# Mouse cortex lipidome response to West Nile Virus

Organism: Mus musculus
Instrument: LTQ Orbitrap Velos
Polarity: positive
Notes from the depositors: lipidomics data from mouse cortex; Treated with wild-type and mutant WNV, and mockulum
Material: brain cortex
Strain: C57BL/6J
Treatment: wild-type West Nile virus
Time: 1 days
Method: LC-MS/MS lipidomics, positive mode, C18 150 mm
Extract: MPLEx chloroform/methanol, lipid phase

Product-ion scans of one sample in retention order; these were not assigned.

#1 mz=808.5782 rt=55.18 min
95.0854: 2; 97.1012: 1; 109.1010: 1; 121.1011: 1; 135.1167: 1; 146.9816: 100; 184.0730: 21; 247.2416: 1; 265.2522: 5; 467.2530: 7; 504.3452: 2; 526.3267: 1; 603.5344: 40; 625.5162: 76; 749.5077: 18; 808.5818: 7

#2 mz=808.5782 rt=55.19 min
603.6691: 1; 625.5656: 14; 628.6537: 12; 646.6514: 3; 749.5414: 100; 750.4026: 3; 751.1608: 1

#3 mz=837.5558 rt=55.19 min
91.0549: 1; 95.0850: 2; 98.9843: 1; 105.0699: 1; 119.0854: 1; 124.9996: 8; 184.0729: 100; 185.0766: 22; 186.0774: 11; 207.9974: 1; 381.9224: 1; 425.7174: 1; 771.9909: 1

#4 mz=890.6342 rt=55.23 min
222.0154: 6; 258.1712: 3; 288.3082: 2; 289.1812: 3; 292.1487: 15; 395.4322: 3; 506.5499: 3; 548.8211: 3; 604.7694: 4; 611.7540: 2; 651.5658: 12; 652.6941: 2; 705.6842: 31; 749.6680: 25; 750.3424: 5; 767.6484: 6; 785.8787: 2; 792.6631: 4; 808.6390: 100; 809.7936: 2; 847.6229: 25; 872.6907: 2

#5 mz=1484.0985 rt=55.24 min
551.4597: 21; 553.6857: 5; 693.2828: 42; 723.5439: 12; 733.6086: 24; 734.9900: 49; 736.5228: 14; 748.6538: 26; 749.6360: 23; 760.7958: 100; 792.7906: 26; 819.7654: 11; 917.6400: 27; 1148.3074: 11; 1187.1812: 4; 1424.2449: 20; 1440.0171: 15; 1443.5140: 10; 1466.7113: 26

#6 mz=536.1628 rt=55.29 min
147.0653: 2; 149.0446: 57; 167.0551: 15; 221.0839: 12; 223.0632: 11; 225.0426: 4; 239.0944: 6; 281.0506: 72; 283.0287: 2; 297.0812: 1; 299.0611: 100; 326.9647: 5; 341.0169: 9; 344.9758: 22; 355.0693: 3; 359.0278: 15; 415.0357: 45; 503.1053: 3

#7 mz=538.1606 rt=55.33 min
149.0446: 100; 150.0434: 14; 151.0413: 28; 167.0552: 26; 221.0838: 14; 223.0642: 12; 225.0457: 9; 281.0506: 62; 282.0511: 23; 283.0478: 69; 299.0611: 85; 300.0618: 39; 301.0584: 93; 343.0154: 10; 344.9753: 17; 345.9758: 11; 346.9733: 39; 360.0278: 8; 361.0253: 19; 415.0355: 8; 416.0365: 8; 417.0340: 51

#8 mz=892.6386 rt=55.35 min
521.4422: 3; 523.7136: 2; 527.0911: 7; 709.4867: 100; 810.7339: 4; 833.5012: 66; 834.3750: 2

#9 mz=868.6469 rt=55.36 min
456.5250: 22; 504.5950: 12; 655.9199: 17; 682.8721: 4; 727.7314: 100; 728.3916: 6; 763.5671: 16; 788.7283: 3; 809.1919: 8; 831.8827: 7; 832.9954: 10

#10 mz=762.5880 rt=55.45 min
184.0344: 100; 185.0124: 61; 186.0805: 11; 385.3533: 15; 498.3642: 4; 744.6855: 13

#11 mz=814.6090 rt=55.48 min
104.1067: 1; 124.9996: 3; 184.0731: 100; 185.0767: 39; 186.0774: 38; 187.0808: 8

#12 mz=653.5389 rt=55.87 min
143.0311: 9; 145.0584: 10; 155.0942: 9; 157.0064: 10; 159.0620: 9; 169.0743: 12; 170.0568: 8; 171.0997: 12; 173.1470: 11; 183.0836: 12; 185.0693: 12; 197.0623: 11; 199.1250: 10; 201.0936: 13; 211.2057: 10; 213.1097: 11; 267.2212: 10; 268.2407: 13; 341.3055: 69; 342.3069: 100; 343.3311: 39; 368.3001: 15

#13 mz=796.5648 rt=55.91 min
184.1307: 4; 265.2830: 1; 404.3477: 1; 484.4087: 1; 616.6920: 21; 617.5696: 4; 618.6929: 5; 621.3263: 3; 627.7661: 2; 634.1878: 2; 634.8478: 9; 651.7140: 2; 652.6995: 3; 653.6030: 35; 654.5933: 14; 655.5688: 100; 656.3517: 2; 753.5593: 6; 796.5636: 4

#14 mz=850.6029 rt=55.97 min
100.0257: 6; 137.9507: 6; 146.1648: 6; 184.0731: 100; 185.0761: 8; 186.9330: 6; 221.0682: 15; 237.0971: 5; 242.8839: 5; 269.2995: 5; 367.6736: 6; 465.7443: 6; 501.2776: 6; 640.9156: 7; 651.5334: 24; 688.6390: 6; 700.1481: 6

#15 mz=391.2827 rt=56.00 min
141.0735: 12; 148.9527: 11; 154.9194: 4; 293.3487: 100; 364.3107: 6; 389.0442: 12

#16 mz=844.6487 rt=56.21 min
184.0690: 17; 195.9514: 11; 218.0201: 15; 226.0528: 27; 462.3149: 8; 525.3574: 20; 577.7172: 27; 578.6885: 97; 607.7095: 14; 696.5070: 31; 703.9551: 100; 731.5699: 8; 747.8140: 33; 810.9042: 29; 817.1425: 38; 827.4000: 29

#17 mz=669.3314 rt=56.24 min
277.1776: 7; 283.2372: 1; 295.2487: 90; 339.9467: 30; 340.7531: 1; 650.7596: 6; 652.2347: 100; 652.9824: 3

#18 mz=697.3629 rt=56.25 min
226.1110: 13; 311.3712: 36; 312.3212: 16; 440.3631: 15; 445.4490: 18; 468.3764: 17; 508.5747: 19; 529.9476: 22; 556.5527: 19; 569.9405: 19; 573.5803: 26; 582.2268: 16; 599.5732: 100; 609.4797: 14; 634.9333: 14; 636.5701: 14; 637.9189: 20; 654.0224: 24; 665.7921: 23; 679.8156: 32; 680.5825: 39; 689.0867: 28

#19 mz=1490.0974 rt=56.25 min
603.5672: 66; 604.5509: 100; 605.5463: 42; 744.5364: 47; 745.5519: 78; 746.5575: 28; 1349.3057: 1

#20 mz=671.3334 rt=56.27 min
137.0897: 1; 167.0746: 2; 179.1643: 1; 181.1455: 1; 278.2848: 7; 279.2835: 3; 295.2492: 40; 296.3105: 24; 297.2206: 25; 312.3431: 2; 339.9322: 7; 341.1608: 7; 341.8931: 5; 472.4258: 2; 635.8116: 2; 651.6867: 3; 652.4586: 7; 654.2137: 100

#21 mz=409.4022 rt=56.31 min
111.0994: 3; 112.0958: 1; 125.1358: 3; 152.1759: 1; 156.9466: 2; 163.1891: 3; 177.0798: 2; 213.2193: 5; 223.0479: 1; 251.2358: 1; 283.3002: 2; 317.3937: 3; 336.2879: 1; 339.1435: 3; 353.1464: 2; 355.3548: 100; 356.4184: 9

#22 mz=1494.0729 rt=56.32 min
603.7078: 3; 718.6595: 12; 719.6151: 21; 720.6591: 100; 721.6498: 24; 733.6820: 3; 734.6633: 19; 735.6816: 6; 748.5469: 3; 760.6429: 17; 761.6550: 4; 769.6274: 3; 774.6688: 80; 775.6497: 42; 776.5925: 16; 788.6436: 16; 789.6816: 6; 902.9467: 3; 957.7982: 7; 958.8163: 4; 1435.0916: 8; 1436.2687: 3

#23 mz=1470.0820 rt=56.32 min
150.1153: 5; 162.0333: 6; 169.1324: 4; 182.0801: 4; 182.2116: 4; 184.0730: 100; 185.0771: 12; 186.1745: 5; 230.7507: 5; 397.8725: 6; 454.0344: 5; 625.7256: 6; 631.7628: 5; 732.9373: 5; 898.0932: 5; 903.9440: 5; 1190.7500: 5; 1298.3889: 14; 1349.1067: 5; 1395.0001: 6

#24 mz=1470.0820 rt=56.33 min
603.7219: 9; 604.3350: 3; 719.8370: 21; 720.8248: 31; 721.6826: 100; 734.6021: 25; 735.5576: 57; 736.6290: 5; 748.7437: 47; 749.6862: 33; 751.6515: 14; 764.4482: 5; 819.5952: 6; 903.8441: 9; 931.8182: 24; 932.8120: 5; 966.9819: 4; 1199.6050: 5; 1286.2202: 9; 1411.1270: 6; 1451.9434: 5

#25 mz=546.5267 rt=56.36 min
95.0857: 1; 109.1014: 1; 250.2534: 15; 251.2570: 2; 262.2534: 100; 263.2567: 15; 280.2636: 25; 281.2671: 4; 284.2951: 3; 305.1387: 3; 528.5148: 2; 546.5261: 2

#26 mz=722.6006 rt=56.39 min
165.8967: 2; 184.0913: 100; 185.0221: 24; 186.0992: 6; 484.5063: 6

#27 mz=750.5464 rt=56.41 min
183.9286: 9; 364.3742: 37; 388.3204: 27; 455.2637: 40; 465.5175: 9; 484.5351: 100; 488.2964: 8; 627.8437: 19; 652.6755: 43; 695.3506: 17; 707.3856: 49; 733.5900: 27

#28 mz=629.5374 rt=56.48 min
203.1033: 3; 204.1673: 3; 269.1790: 5; 270.1821: 5; 271.1756: 2; 341.3181: 50; 342.2947: 100; 343.2582: 63; 344.2130: 2; 345.1978: 2; 395.3402: 1; 396.3188: 2; 397.2639: 2

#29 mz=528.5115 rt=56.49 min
245.0764: 1; 262.2391: 100; 519.9973: 2

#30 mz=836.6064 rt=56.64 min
183.9928: 100; 476.3842: 2; 524.4399: 4; 552.4036: 1; 651.5365: 33; 653.5681: 3; 738.5797: 2; 776.5920: 4; 777.6586: 22

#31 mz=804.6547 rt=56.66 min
184.1068: 9; 267.2566: 3; 276.1711: 5; 338.3293: 3; 339.3850: 2; 341.3706: 1; 376.7480: 6; 390.3105: 3; 392.4495: 6; 458.4062: 3; 492.4464: 2; 524.2825: 3; 549.1441: 2; 612.5557: 3; 624.6748: 100; 626.8032: 3; 642.5307: 20; 643.5178: 10; 786.7367: 9

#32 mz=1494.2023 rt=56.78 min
746.6875: 90; 747.6300: 100; 748.6284: 20; 760.6731: 14; 761.6585: 17; 762.6465: 3; 832.8019: 2; 870.7972: 1; 871.8143: 1; 929.7440: 7; 930.7169: 9; 931.6984: 2; 1434.1995: 4; 1435.1868: 2

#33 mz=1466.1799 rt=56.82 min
718.6873: 3; 719.6343: 5; 720.6268: 83; 721.5177: 3; 722.6371: 1; 734.6820: 13; 746.5972: 100; 747.6651: 10; 748.7113: 2; 760.7020: 16; 761.7561: 2; 805.8329: 3; 831.7327: 2; 903.7440: 8; 929.7291: 7; 930.6974: 2; 1406.4064: 2; 1407.2748: 5

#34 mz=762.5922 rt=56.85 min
183.9811: 100; 185.0489: 10; 186.0313: 7; 262.1150: 14; 344.2739: 2; 383.0807: 2; 423.2414: 2; 459.3467: 4; 478.4348: 2; 479.1935: 3; 498.3785: 2; 510.2820: 3; 522.3396: 3; 538.1229: 2; 582.7319: 39; 600.6442: 16; 650.3044: 4; 654.4775: 4; 690.6205: 2; 692.3699: 2; 701.4219: 2; 744.9224: 2

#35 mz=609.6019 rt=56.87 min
135.0094: 7; 169.0427: 15; 201.0575: 6; 269.2433: 10; 283.2299: 6; 311.3696: 9; 325.0571: 6; 331.2353: 13; 367.2936: 8; 394.2349: 6; 423.4653: 70; 465.4013: 7; 507.3616: 8; 535.5527: 8; 537.5735: 57; 551.6384: 100; 553.6348: 6; 563.6310: 16; 564.4941: 5; 566.4643: 12; 591.5765: 98; 592.4998: 19

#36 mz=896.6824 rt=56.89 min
260.1125: 11; 285.1878: 19; 288.1568: 9; 523.1399: 6; 612.2325: 32; 615.1097: 7; 649.6813: 13; 656.5698: 7; 689.8424: 8; 711.5765: 39; 747.5646: 8; 755.6766: 11; 799.0012: 17; 808.7925: 6; 809.6473: 10; 814.7238: 9; 825.6614: 12; 837.5714: 13; 872.2620: 8; 874.7664: 14; 878.7437: 26; 896.6771: 100

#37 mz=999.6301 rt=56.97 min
95.0854: 1; 184.1115: 2; 203.1791: 1; 220.0882: 11; 232.0882: 9; 275.1303: 3; 293.1408: 3; 330.0651: 69; 341.3042: 6; 355.0966: 1; 373.1068: 100; 627.5338: 6

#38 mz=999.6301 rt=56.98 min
232.0169: 6; 293.0894: 2; 330.0158: 41; 373.0610: 100; 374.0125: 1; 627.5363: 5; 655.5769: 2; 956.6079: 27

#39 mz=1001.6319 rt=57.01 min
184.1116: 3; 220.0882: 7; 221.0918: 3; 222.0850: 11; 232.0881: 6; 233.0916: 3; 234.0851: 9; 275.1305: 2; 277.1274: 2; 293.1414: 2; 295.1377: 5; 330.0651: 39; 331.0682: 21; 332.0619: 69; 341.3039: 9; 342.3075: 2; 373.1070: 52; 374.1103: 34; 375.1043: 100; 627.5331: 6; 628.5381: 2; 629.5395: 2

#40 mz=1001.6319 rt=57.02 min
220.0457: 1; 232.0306: 7; 233.1377: 2; 234.0410: 3; 293.2279: 1; 330.0427: 43; 331.0365: 16; 332.0257: 28; 373.0954: 100; 374.1057: 52; 375.0721: 70; 627.5949: 4; 628.5852: 4; 629.5735: 1; 655.5950: 3; 656.6445: 2; 715.5156: 1; 956.7013: 3; 957.6685: 32; 958.6348: 28

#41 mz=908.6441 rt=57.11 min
274.0783: 52; 283.1245: 24; 302.1553: 99; 340.0631: 20; 495.7209: 33; 524.4807: 49; 551.6079: 28; 580.7617: 23; 598.5796: 26; 604.4320: 27; 605.7136: 36; 640.7622: 23; 653.6002: 50; 654.8346: 36; 655.6083: 59; 671.3478: 22; 806.7770: 29; 848.7124: 22; 850.2811: 23; 872.6161: 24; 890.2090: 28; 890.9133: 100

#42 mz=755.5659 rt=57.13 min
163.9486: 4; 256.2297: 5; 360.0818: 6; 364.3434: 32; 365.3311: 100; 366.3271: 50; 367.2697: 16; 389.4261: 5; 390.3641: 24; 391.3227: 31; 392.3009: 8; 440.3816: 8; 487.3379: 22; 515.2955: 6; 614.5621: 18; 657.6414: 38; 677.6940: 4; 695.4331: 7; 696.4402: 4; 699.0729: 9; 736.6973: 51; 737.6298: 28

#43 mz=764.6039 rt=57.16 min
184.0018: 100; 185.0015: 28; 186.0013: 12

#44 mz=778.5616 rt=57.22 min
385.2733: 17; 386.2868: 31; 387.3407: 20; 389.2498: 10; 390.2683: 31; 392.2855: 68; 393.2873: 100; 394.2809: 49; 395.1206: 2; 637.5936: 3; 760.6211: 53; 761.6541: 1

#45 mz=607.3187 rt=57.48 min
223.0514: 23; 224.0548: 19; 225.0550: 6; 241.0610: 11; 242.0654: 7; 279.1141: 71; 280.1174: 100; 281.1200: 50; 297.1239: 10; 298.1280: 14; 299.1304: 8; 336.1789: 7; 337.1811: 5; 343.0854: 8; 344.0886: 12; 345.0911: 8; 361.0948: 5; 362.0993: 6; 363.1015: 6; 495.1953: 9; 551.2593: 6; 607.3208: 91

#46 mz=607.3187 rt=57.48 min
222.9870: 15; 223.9420: 12; 240.9906: 23; 242.0266: 24; 243.1175: 15; 271.2494: 13; 272.1735: 21; 279.0592: 52; 280.1225: 80; 281.1033: 44; 297.1662: 16; 298.1009: 23; 299.1795: 14; 335.2046: 37; 336.1441: 60; 337.2119: 57; 400.2596: 12; 439.1013: 13; 494.2476: 21; 495.2210: 52; 550.2140: 23; 551.3087: 100

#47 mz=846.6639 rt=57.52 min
705.7932: 100; 790.4983: 11; 810.8474: 76

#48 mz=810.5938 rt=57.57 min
95.0855: 2; 97.1011: 1; 109.1011: 2; 124.9996: 1; 146.9816: 100; 184.0730: 40; 265.2520: 2; 267.2677: 1; 467.2528: 5; 469.2677: 1; 605.5496: 42; 627.5319: 61; 751.5230: 15; 810.5978: 4

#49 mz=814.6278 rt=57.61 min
183.9983: 100; 185.1399: 3; 411.2681: 2; 430.2659: 1; 521.3367: 3; 522.4620: 2; 550.5606: 3; 573.3489: 1; 609.4121: 2; 627.9460: 2; 630.6866: 1; 631.5411: 4; 635.6964: 1; 673.6545: 4; 716.4816: 2; 717.7047: 2; 754.6152: 1; 755.6379: 22; 771.5426: 31; 788.6364: 2; 796.8392: 9; 814.6361: 6

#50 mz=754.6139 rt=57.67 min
487.2833: 6; 512.3553: 1; 562.5925: 8; 574.6472: 100; 575.4540: 1; 576.7158: 10; 592.5906: 57; 593.4320: 3; 613.8214: 7; 628.6717: 1; 629.8699: 14; 630.7454: 16; 631.8590: 3; 657.5486: 12; 658.7250: 1; 737.0282: 1

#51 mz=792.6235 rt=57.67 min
124.9995: 3; 127.0037: 1; 184.0729: 100; 185.0765: 41; 186.0773: 41; 187.0806: 10; 188.0814: 1; 651.5309: 1

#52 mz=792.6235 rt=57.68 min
164.0724: 3; 166.0115: 1; 184.0018: 100; 185.0024: 65; 185.9719: 40; 186.9879: 5; 188.1464: 3; 213.0722: 1; 465.4016: 1; 506.5938: 1; 507.3925: 1; 526.1755: 3; 527.5409: 2; 528.5648: 3; 536.6079: 1; 612.7336: 2; 630.7002: 2; 651.6119: 43; 669.7614: 3; 749.6008: 14

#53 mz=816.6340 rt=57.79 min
184.1366: 100; 185.1326: 14; 506.6576: 9; 605.8108: 3; 675.8875: 45; 730.3956: 18; 773.6022: 52

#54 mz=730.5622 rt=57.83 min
339.2612: 14; 340.2836: 22; 341.3503: 12; 365.2697: 1; 390.2555: 63; 391.2589: 100; 392.2483: 66; 393.1063: 1; 463.2834: 1; 464.3133: 1; 589.6559: 20; 633.7422: 2; 711.8672: 2; 712.5983: 28; 713.6627: 1

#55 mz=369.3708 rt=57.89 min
79.0800: 27; 103.0583: 28; 153.1628: 46; 159.1399: 18; 163.1336: 29; 167.1140: 32; 181.1199: 58; 187.1092: 51; 195.1999: 33; 201.2192: 35; 205.2108: 100; 223.2711: 21; 243.2686: 58; 251.3146: 33; 257.3100: 85; 271.3356: 88; 297.2426: 24; 299.3712: 20; 313.2957: 37; 321.3678: 18; 327.1623: 58; 351.2947: 22

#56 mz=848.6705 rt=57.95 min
429.3784: 18; 566.2041: 13; 690.4056: 100; 805.6426: 19; 830.8624: 36

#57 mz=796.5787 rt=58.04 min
184.0202: 3; 616.8268: 1; 634.7600: 3; 655.5905: 100; 656.5479: 2; 698.5879: 1; 778.7266: 1

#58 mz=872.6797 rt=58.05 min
184.1325: 6; 213.1173: 13; 489.3597: 46; 518.7009: 94; 560.4897: 32; 561.4019: 36; 578.5156: 33; 581.2256: 27; 592.7875: 29; 610.0988: 40; 630.5958: 13; 649.5942: 24; 755.8156: 15; 837.8729: 40; 872.6681: 100

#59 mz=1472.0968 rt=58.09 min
361.2340: 5; 392.2892: 30; 393.3686: 1; 484.3161: 2; 579.5533: 80; 580.2035: 5; 611.6454: 8; 719.3804: 2; 720.5953: 50; 734.7766: 4; 752.5796: 100; 970.8719: 17; 1331.2352: 3; 1413.0049: 1; 1429.1670: 1

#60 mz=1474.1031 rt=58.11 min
392.4125: 28; 393.3059: 30; 394.3188: 7; 579.6417: 72; 580.5991: 100; 581.6279: 28; 605.6498: 5; 613.6348: 19; 720.5790: 26; 721.6762: 30; 722.7212: 40; 752.6990: 81; 753.6522: 85; 754.5881: 70; 841.6177: 7; 851.4935: 6; 971.0438: 13; 971.9761: 23; 972.8293: 24; 1333.2164: 15; 1455.2634: 22; 1456.0001: 6
